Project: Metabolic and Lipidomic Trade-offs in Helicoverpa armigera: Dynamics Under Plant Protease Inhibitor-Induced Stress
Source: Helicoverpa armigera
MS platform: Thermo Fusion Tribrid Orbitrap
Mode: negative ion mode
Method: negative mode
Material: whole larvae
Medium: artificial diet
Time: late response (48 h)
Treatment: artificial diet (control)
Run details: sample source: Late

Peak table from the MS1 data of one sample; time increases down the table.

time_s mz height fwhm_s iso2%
613 577.4573 1.2e4 21 -
613 985.4097 1.1e4 11 -
613 598.3867 1.1e4 9 -
613 894.5147 1.1e4 13 -
613 716.5246 1.1e4 18 -
613 753.5191 9.3e3 9 -
614 387.1144 6.6e4 136 -
614 852.5016 5.1e4 16 -
614 525.4529 3.0e4 13 -
614 984.4425 2.9e4 14 -
614 948.5203 2.2e4 15 -
614 768.5191 1.8e4 16 -
614 743.5429 1.4e4 17 -
614 458.3311 1.3e4 11 -
614 1120.4168 1.0e4 9 -
614 922.5041 9.7e3 15 -
616 910.5044 8.5e4 13 14
616 782.5345 5.2e4 17 -
616 808.5146 5.1e4 6 -
616 554.4793 5.0e4 12 -
616 645.4528 5.0e4 11 -
616 978.4918 4.6e4 13 -
616 1046.4793 2.2e4 7 -
616 764.5001 2.2e4 11 -
616 635.4239 2.1e4 11 -
616 1114.4663 1.8e4 7 -
616 832.4875 1.7e4 7 -
616 755.4310 1.2e4 22 -
616 779.5352 1.0e4 12 -
616 597.4749 1.0e4 19 -
618 915.5223 2.2e4 10 -
618 614.5007 1.9e4 8 -
618 898.4840 1.4e4 12 -
618 1052.4294 1.4e4 14 -
618 491.3602 1.3e4 134 -
618 257.0518 1.1e4 49 -
618 906.4269 9.9e3 10 -
620 1010.4587 8.2e4 10 -
620 936.5206 7.5e4 12 16
620 570.4747 7.0e4 10 -
620 916.4554 5.2e4 16 -
620 542.4352 4.7e4 10 -
620 582.4743 4.5e4 12 -
620 1078.4464 3.7e4 8 -
620 793.4730 3.5e4 8 -
620 540.4638 3.0e4 14 -
620 1004.5078 2.8e4 8 -
620 830.4958 2.1e4 12 -
620 473.4215 1.7e4 14 -
620 733.5060 1.7e4 14 -
620 1146.4326 1.5e4 11 -
620 569.4541 1.5e4 16 -
624 613.4610 5.3e4 23 35
624 864.4558 4.3e4 8 -
624 770.4524 2.8e4 14 -
624 932.4431 2.7e4 8 -
624 790.5170 2.4e4 26 -
624 640.4804 2.1e4 8 -
624 623.4911 2.0e4 30 -
624 838.4387 1.5e4 12 -
624 587.4450 1.3e4 21 -
625 796.4680 8.3e4 10 29
625 809.5212 6.8e4 12 -
625 687.5101 3.3e4 17 -
625 565.4850 2.9e4 26 -
625 395.3533 2.8e4 17 -
625 868.4677 2.6e4 8 -
625 801.5072 2.6e4 8 -
625 822.4715 2.4e4 10 -
625 681.5327 1.7e4 19 -
625 611.4454 1.6e4 15 -
625 612.4497 1.1e4 14 -
625 804.5586 1.1e4 13 -
625 585.4304 9.7e3 13 -
626 742.5452 4.8e4 15 -
626 580.4935 3.6e4 12 -
626 790.5981 1.8e4 12 -
626 738.4507 1.7e4 17 -
628 738.5497 8.6e4 15 -
628 501.3952 1.1e4 10 -
630 803.5562 4.6e4 24 -
630 766.5391 3.9e4 23 -
630 826.4807 2.4e4 14 -
630 800.5027 1.4e4 21 -
630 759.5196 9.7e3 16 -
632 595.4592 7.9e4 22 6
632 825.5574 3.3e4 5 -
632 910.5227 2.4e4 20 -
632 206.8901 2.1e4 20 -
632 206.6439 2.0e4 21 -
632 312.9733 1.0e4 26 -
632 832.5517 9.1e3 21 -
632 856.5718 9.1e3 14 -
633 206.6409 4.6e4 20 -
633 760.5608 2.2e4 14 -
633 956.5187 2.1e4 21 -
633 911.5669 1.7e4 20 -
633 833.6713 1.6e4 23 -
633 870.5886 9.7e3 14 -
635 826.5065 7.0e4 18 -
635 826.4934 3.8e4 16 -
635 762.5303 2.7e4 20 -
635 206.7669 2.6e4 12 -
635 894.4981 1.6e4 18 -
635 773.5176 1.1e4 14 -
637 1173.7634 4.8e4 14 -
637 721.5036 4.7e4 16 -
637 735.5251 2.6e4 18 34
637 831.5480 1.6e4 27 -
637 768.4830 1.5e4 20 -
637 542.4801 1.3e4 12 -
637 624.4946 9.2e3 26 -
637 803.5113 9.1e3 11 -
639 884.5200 7.6e4 28 26
639 727.5140 6.9e4 5 -
639 843.5498 5.2e4 25 39
639 671.4671 3.4e4 18 -
639 617.4799 2.0e4 16 -
639 826.6505 1.8e4 16 -
639 772.5583 1.8e4 14 -
639 737.6108 1.6e4 12 -
639 882.5285 1.6e4 20 -
639 663.4849 1.6e4 23 -
639 978.5135 1.2e4 21 -
639 940.5386 1.1e4 16 -
641 903.5237 3.5e4 25 -
641 771.5678 2.3e4 35 -
641 662.4783 2.2e4 14 -
641 647.5154 1.7e4 16 -
641 677.5255 1.5e4 18 -
642 1175.7767 6.6e4 14 38
642 815.5090 4.7e4 18 -
642 697.4827 2.3e4 21 -
642 779.4869 1.6e4 18 -
644 881.5271 3.3e4 20 -
644 572.4903 1.7e4 14 -
644 911.5391 1.5e4 18 -
644 598.5077 1.5e4 14 -
644 891.5465 1.3e4 12 -
644 949.5153 1.1e4 12 -
646 952.5080 2.9e4 21 33
648 550.4848 8.9e4 11 -
648 566.4794 8.2e4 11 -
648 856.5336 8.1e4 14 -
648 795.4884 7.6e4 14 -
648 571.4699 6.4e4 11 -
648 1098.5115 5.4e4 14 -
648 671.5149 5.2e4 18 -
648 647.4885 4.8e4 14 -
648 316.9481 3.5e4 12 -
648 863.4764 2.9e4 11 -
648 451.3412 2.7e4 14 -
648 794.4974 2.6e4 18 -
648 1166.4987 2.5e4 11 -
648 640.5161 1.9e4 7 -
648 452.9232 1.9e4 7 -
648 593.4908 1.8e4 7 -
648 1065.5132 1.7e4 12 -
648 883.4964 1.7e4 12 -
648 717.4727 1.7e4 12 -
648 965.5471 1.6e4 21 -
648 823.5372 1.5e4 14 -
648 925.5249 1.4e4 12 -
648 1020.4969 1.2e4 18 -
648 778.5154 1.1e4 21 -
648 919.5093 1.1e4 12 -
649 689.5246 4.7e4 14 -
649 997.5262 4.4e4 18 20
649 668.4571 4.0e4 7 -
649 613.4805 3.8e4 7 -
649 664.4775 3.8e4 11 -
649 384.9354 3.2e4 5 -
649 696.4984 2.9e4 14 24
649 735.5674 2.6e4 16 -
649 824.4709 2.5e4 9 -
649 341.1093 2.4e4 18 -
649 248.9607 2.1e4 7 -
649 361.1636 2.0e4 9 -
649 758.5349 2.0e4 16 -
649 616.5165 1.8e4 7 -
649 625.4151 1.6e4 11 -
649 636.3865 1.4e4 11 -
649 752.5239 1.4e4 11 -
649 455.1025 1.3e4 18 -
649 625.5056 1.2e4 12 -
651 849.5514 8.2e4 16 -
651 918.4720 8.1e4 11 -
651 765.5782 7.5e4 11 -
651 854.5185 6.6e4 11 -
651 882.5493 5.3e4 11 -
651 623.5270 3.8e4 30 -
651 986.4588 3.4e4 11 -
651 887.5676 2.5e4 25 24
651 790.4998 2.3e4 11 -
651 775.5389 2.2e4 14 -
651 770.5359 1.7e4 18 -
651 665.5493 1.5e4 21 -
651 863.6996 1.0e4 25 -
655 772.4682 7.1e4 11 -
655 750.5280 5.0e4 16 -
655 784.5513 4.9e4 19 -
655 715.4632 3.3e4 14 -
655 621.3066 3.3e4 14 -
655 708.8731 2.8e4 9 -
655 615.4771 2.5e4 14 -
655 777.5074 2.4e4 14 -
655 720.2191 2.2e4 14 -
655 844.4662 1.8e4 14 -
655 889.7163 1.7e4 27 -
655 563.4693 1.5e4 23 -
655 709.8607 1.2e4 14 -
655 606.5204 1.1e4 18 -
657 944.4879 3.7e4 16 -
657 691.5638 2.7e4 18 -
657 473.2833 2.6e4 23 -
658 714.5707 2.4e4 12 -
660 725.5349 4.7e4 14 -
660 875.5676 3.3e4 16 -
660 688.5457 2.8e4 9 -
660 810.5672 1.8e4 14 -
662 740.4782 7.6e4 14 -
662 737.5405 4.1e4 18 -
662 824.4869 3.4e4 12 -
662 798.4875 3.0e4 9 -
662 945.4897 1.8e4 14 -
662 870.4862 1.6e4 18 -
662 589.3333 1.3e4 11 -
664 883.5418 5.4e4 12 -
664 687.5002 5.0e4 12 -
664 740.4564 2.8e4 12 -
664 847.5701 2.5e4 7 -
664 605.5171 2.4e4 23 -
664 582.5130 2.3e4 9 -
664 557.4590 2.1e4 14 -
664 734.5824 1.9e4 11 -
664 714.4445 1.7e4 14 -
664 586.5071 1.5e4 7 -
664 840.5780 1.3e4 14 -
664 588.4780 9.6e3 23 -
665 802.5103 6.2e4 14 -
665 397.3697 4.7e4 20 -
665 792.5893 3.4e4 14 -
665 802.4975 2.4e4 14 -
665 795.8574 1.5e4 18 -
667 803.5197 7.3e4 18 -
667 800.5520 6.5e4 23 -
667 200.6408 3.9e4 16 -
667 860.5224 2.7e4 23 -
667 200.8903 1.7e4 16 -
667 813.5520 1.0e4 20 -
667 745.5060 9.2e3 36 -
669 799.5627 2.3e4 11 -
669 570.4682 1.3e4 14 -
669 1181.7061 1.2e4 50 -
671 802.6217 4.6e4 12 -
671 828.5095 4.3e4 18 -
671 931.5542 3.8e4 23 -
671 207.3940 2.8e4 21 -
671 207.1482 2.5e4 21 -
671 835.7107 2.0e4 20 -
671 552.5020 1.9e4 12 -
671 200.6438 1.8e4 18 -
671 802.4724 1.5e4 11 -
671 809.3587 1.4e4 18 -
671 849.5537 1.2e4 12 -
671 606.5116 1.2e4 27 -
671 624.4945 1.2e4 16 -
671 710.5142 1.2e4 16 -
671 913.5446 1.1e4 18 -
671 200.8932 9.6e3 16 -
671 828.3358 9.1e3 7 -
672 207.1451 6.5e4 21 -
672 673.4842 4.1e4 27 14
672 203.9768 1.6e4 16 -
672 203.9830 1.4e4 16 -
672 822.5565 1.3e4 21 -
674 770.5812 5.4e4 14 -
674 203.8552 3.1e4 16 -
674 207.2709 2.7e4 16 -
674 803.5992 2.4e4 20 -
674 753.5160 2.1e4 18 -
674 802.6345 1.7e4 18 -
674 835.6888 1.6e4 7 -
674 861.5268 1.4e4 20 -
674 829.6509 1.2e4 16 -
674 207.3971 1.1e4 21 -
674 672.4999 1.0e4 16 -
674 807.5786 9.4e3 18 -
676 828.5224 8.6e4 20 -
676 845.5685 3.3e4 25 -
676 912.5401 2.7e4 20 -
676 828.4967 2.6e4 21 -
676 623.4910 2.3e4 18 -
676 958.5388 1.8e4 18 -
676 828.6812 1.2e4 20 -
676 603.5013 1.1e4 18 -
676 889.5396 9.3e3 18 -
678 852.5787 4.3e4 18 -
678 896.5138 1.5e4 9 -
678 828.4708 1.3e4 14 -
678 753.5483 1.1e4 16 -
680 775.5507 5.4e4 14 -
680 889.5847 3.4e4 21 -
680 822.5302 1.4e4 23 -
681 754.5395 6.2e4 18 -
681 886.5379 5.1e4 18 40
681 796.5156 5.0e4 14 -
681 1032.5410 4.8e4 14 20
681 788.5921 4.6e4 14 -
681 779.5963 3.1e4 16 19
681 764.5474 1.9e4 21 -
681 954.5255 1.7e4 14 -
681 766.5041 1.6e4 14 -
681 674.5165 1.1e4 18 -
683 581.5172 5.6e4 20 -
683 690.5100 2.6e4 13 -
683 800.5922 2.2e4 14 -
683 1006.5251 2.0e4 14 -
683 932.5588 1.8e4 23 -
683 1100.5294 1.4e4 11 -
685 858.5483 3.9e4 14 -
685 699.4997 3.6e4 18 -
685 828.6406 2.5e4 14 -
685 675.5479 2.3e4 14 -
685 922.5805 1.6e4 16 -
685 816.5226 1.1e4 11 -
685 395.3905 9.8e3 16 -
687 920.4903 3.2e4 9 -
687 705.5576 3.0e4 14 -
687 774.4836 2.7e4 11 -
687 856.5367 1.8e4 29 -
687 787.5724 1.4e4 18 -
687 927.5686 1.2e4 22 -
689 859.5817 8.0e4 16 -
689 716.5752 2.4e4 11 -
689 590.4941 1.7e4 13 -
689 877.5863 1.5e4 18 -
689 781.5659 1.3e4 13 -
690 599.5017 7.1e4 13 -
690 827.5684 7.0e4 23 -
690 716.5646 5.0e4 13 35
690 659.4392 2.5e4 14 -
690 860.5050 2.4e4 18 -
690 762.5676 1.9e4 13 -
690 823.5208 1.9e4 18 -
690 794.6040 1.8e4 16 -
690 602.4947 1.6e4 11 -
692 578.5176 5.1e4 14 -
692 411.3853 4.2e4 20 -
692 818.5328 3.1e4 13 -
692 692.5103 3.1e4 13 -
692 871.5816 2.9e4 20 -
692 696.4898 2.7e4 14 -
692 536.5059 2.2e4 11 -
692 650.5012 1.7e4 13 -
692 840.5838 1.5e4 14 -
692 676.5234 1.5e4 13 -
692 651.5596 1.4e4 29 -
692 664.4191 1.2e4 13 -
692 621.5221 1.1e4 9 -
694 607.5323 4.4e4 20 -
694 742.6166 3.8e4 11 -
694 717.5577 3.6e4 16 -
694 790.6064 2.6e4 11 -
694 641.5124 2.2e4 13 -
694 699.5481 2.1e4 13 -
694 764.5601 2.0e4 18 -
694 644.5494 1.3e4 14 -
694 844.5801 9.9e3 13 -
694 716.4679 9.7e3 14 -
696 773.5417 2.6e4 16 -
696 765.5514 1.2e4 16 -
698 729.5587 7.2e4 18 -
698 826.5049 3.0e4 14 27
698 736.5725 2.2e4 13 -
699 533.4594 2.1e4 14 -
699 742.4614 1.6e4 9 -
699 801.5772 1.6e4 11 -
699 726.5091 1.3e4 9 -
699 605.4800 1.3e4 14 -
701 800.5021 7.0e4 16 -
701 836.5438 7.0e4 14 -
701 559.4749 6.8e4 14 -
701 574.4992 4.9e4 9 -
701 909.5581 4.8e4 18 -
701 763.5532 3.9e4 18 -
701 862.5198 2.9e4 11 -
701 868.4895 2.5e4 11 -
701 1014.4921 2.2e4 9 -
701 815.5648 1.9e4 23 -
701 952.5524 1.6e4 11 -
701 872.5012 1.5e4 23 -
701 904.5304 1.5e4 11 -
701 977.5477 1.4e4 11 -
701 894.4907 1.2e4 13 -
701 780.5181 1.1e4 11 -
703 763.5996 7.6e4 13 16
703 842.5938 5.3e4 14 -
703 812.5805 5.2e4 14 -
703 667.4633 4.5e4 7 -
